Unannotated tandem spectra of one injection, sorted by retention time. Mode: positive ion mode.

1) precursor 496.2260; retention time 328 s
478.2217 999
196.0963 778
460.2106 622
283.1327 542
496.2319 461
227.1061 395
245.1169 265
265.1215 253
150.0913 250
255.1371 237
159.1165 227
301.1423 217
237.1261 141
434.2318 128

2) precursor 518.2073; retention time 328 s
297.1456 999
518.2139 354
253.1554 353
341.1354 347
474.2235 185
323.1257 46
172.0730 41
218.0786 33
298.1483 29
139.0372 26

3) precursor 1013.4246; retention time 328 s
518.2135 999
297.1458 383
341.1353 237
474.2229 204
253.1556 200
519.2185 135
323.1279 80
172.0739 42
235.1437 40
475.2322 26
298.1471 25
159.1174 22
648.2975 21
500.1826 21

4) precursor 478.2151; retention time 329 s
478.2206 999
460.2101 521
227.1076 395
283.1297 232
265.1224 133
150.0936 88
199.1087 85
278.1028 72
237.1250 71
432.1730 68
461.2040 63
460.1727 53
441.6935 52
476.1799 47

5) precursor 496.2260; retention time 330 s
478.2216 999
196.0961 791
460.2114 483
283.1329 476
496.2325 450
227.1069 352
245.1172 289
150.0906 284
159.1168 237
255.1371 200
301.1422 163
265.1226 150
432.2156 127
199.1110 95

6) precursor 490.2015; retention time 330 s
440.1716 999
213.1024 432
472.1960 145
490.2088 83
228.0754 52

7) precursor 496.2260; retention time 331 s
478.2221 999
196.0966 624
460.2110 571
283.1329 442
496.2326 400
227.1064 375
150.0911 293
245.1167 257
255.1381 223
265.1229 215
301.1430 205
237.1268 151
159.1163 141
432.2157 116

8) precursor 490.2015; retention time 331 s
440.1716 999
213.1022 465
472.1958 127
490.2088 85
228.0768 48
441.1735 25

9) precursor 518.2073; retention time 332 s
297.1463 999
518.2139 301
341.1346 222
253.1556 198
474.2218 95
323.1244 55
298.1489 27
172.0732 26

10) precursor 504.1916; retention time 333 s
460.2079 999
504.1971 480
253.1555 202
297.1451 147
213.1028 119
386.1540 103
323.1281 96
139.0342 78
341.1183 72
204.0640 66
461.2118 63
228.0741 58
446.2015 58
214.1059 55

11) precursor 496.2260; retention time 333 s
478.2223 999
460.2107 478
196.0966 456
283.1317 398
227.1068 360
150.0916 317
496.2325 279
255.1367 213
265.1212 189
301.1440 187
245.1164 176
159.1154 156
434.2312 147
432.2160 129

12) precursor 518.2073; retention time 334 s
297.1453 999
518.2133 257
341.1344 151
323.1230 118
253.1557 115
474.2222 70
218.0767 33

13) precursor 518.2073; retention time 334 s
297.1455 999
150.0931 578
227.1062 432
199.1125 422
270.1369 385
341.1664 341
131.0828 334
157.1013 328
189.0882 305
298.1491 286
225.0594 270
209.0807 258
162.0529 211
309.1366 195

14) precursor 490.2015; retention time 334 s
213.1021 999
228.0757 118
440.1720 107
214.1038 36
185.1077 29

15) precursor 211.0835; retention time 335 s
211.0865 999
193.0758 350
169.0751 323
167.0602 67
43.0176 15
115.0527 14
193.0488 11
192.0668 9
166.0656 8

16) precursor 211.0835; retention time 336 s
211.0864 999
193.0759 321
169.0750 250
167.0606 67
115.0547 10
43.0175 10
92.9964 9
168.0650 8
147.0453 7

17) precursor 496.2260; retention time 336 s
478.2215 999
196.0959 790
460.2102 453
496.2308 387
227.1063 339
283.1335 315
150.0902 279
265.1220 233
245.1176 224
434.2302 221
159.1152 216
255.1363 128
257.1529 116
432.2136 109

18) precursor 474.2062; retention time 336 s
456.2027 999
213.1019 150
474.2093 134
244.1054 87

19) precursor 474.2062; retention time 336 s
213.1021 999
456.2023 297
244.1078 258
185.1069 69
227.1188 60
214.1049 45
410.1966 38
428.2072 31
201.1021 29
230.0880 23
199.1197 22

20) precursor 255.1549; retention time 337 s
237.1479 999
195.1379 228
139.0390 183
149.1310 143
127.0379 118
121.0989 67
135.1170 65
159.1179 55
69.0702 46
85.0255 44
111.0060 44
135.0789 43
167.1381 41
57.0684 40

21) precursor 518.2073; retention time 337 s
297.1455 999
253.1565 198
474.2222 157
341.1352 134
323.1236 62
172.0732 41
218.0804 40
298.1513 34
295.1281 27
235.1419 25
263.1790 24
99.0794 22

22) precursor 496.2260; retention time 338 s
478.2214 999
434.2314 534
196.0963 427
460.2113 366
159.1173 349
283.1315 289
227.1059 224
150.0905 222
201.1269 211
245.1171 195
496.2318 166
255.1382 155
358.1628 150
211.1481 142

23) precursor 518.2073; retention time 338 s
518.2141 999
474.2230 202
297.1459 102
341.1349 56
253.1557 43
323.1225 12
172.0710 10
224.0882 7
222.0734 5

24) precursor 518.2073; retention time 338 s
297.1454 999
253.1551 362
518.2132 315
341.1343 276
474.2251 263
218.0773 123
323.1231 68
172.0736 57
298.1505 46
235.1451 37
254.1613 35
150.0927 34
279.1389 24

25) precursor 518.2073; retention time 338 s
150.0909 999
159.1178 471
297.1447 303
212.0805 239
334.1295 225
172.0710 210
200.0644 206
258.0417 197
181.0996 187
119.0458 182
240.1031 179
398.0961 170
124.1204 165
138.0903 159

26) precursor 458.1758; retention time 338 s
213.1022 999
440.1707 548
228.0763 117
185.1074 41
201.1015 31

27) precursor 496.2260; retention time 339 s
478.2213 999
434.2320 647
196.0961 492
460.2102 486
283.1322 380
159.1169 329
227.1058 328
150.0912 319
245.1163 241
496.2297 215
211.1481 155
199.1114 142
358.1637 129
239.1430 127

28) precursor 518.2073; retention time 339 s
297.1455 999
253.1563 309
518.2136 234
341.1348 223
474.2231 178
218.0777 63
323.1237 42
172.0726 36
298.1482 24

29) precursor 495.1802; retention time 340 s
241.0964 999
191.0815 641
186.0783 527
270.0989 524
409.1288 416
199.0873 186
287.1025 178
227.1074 178
427.1383 143
477.1759 121
381.1320 118
150.0909 113
173.0703 101
271.1064 94

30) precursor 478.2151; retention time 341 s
227.1074 999
150.0915 682
199.1140 390
283.1339 343
460.2113 330
217.1226 267
196.0985 259
257.1532 242
239.1454 220
238.1313 187
478.2205 153
201.1279 144
163.0768 138
69.0326 135

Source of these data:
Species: Penicillium atrosanguineum
Mass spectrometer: 6545 Q-TOF LC/MS
Preparation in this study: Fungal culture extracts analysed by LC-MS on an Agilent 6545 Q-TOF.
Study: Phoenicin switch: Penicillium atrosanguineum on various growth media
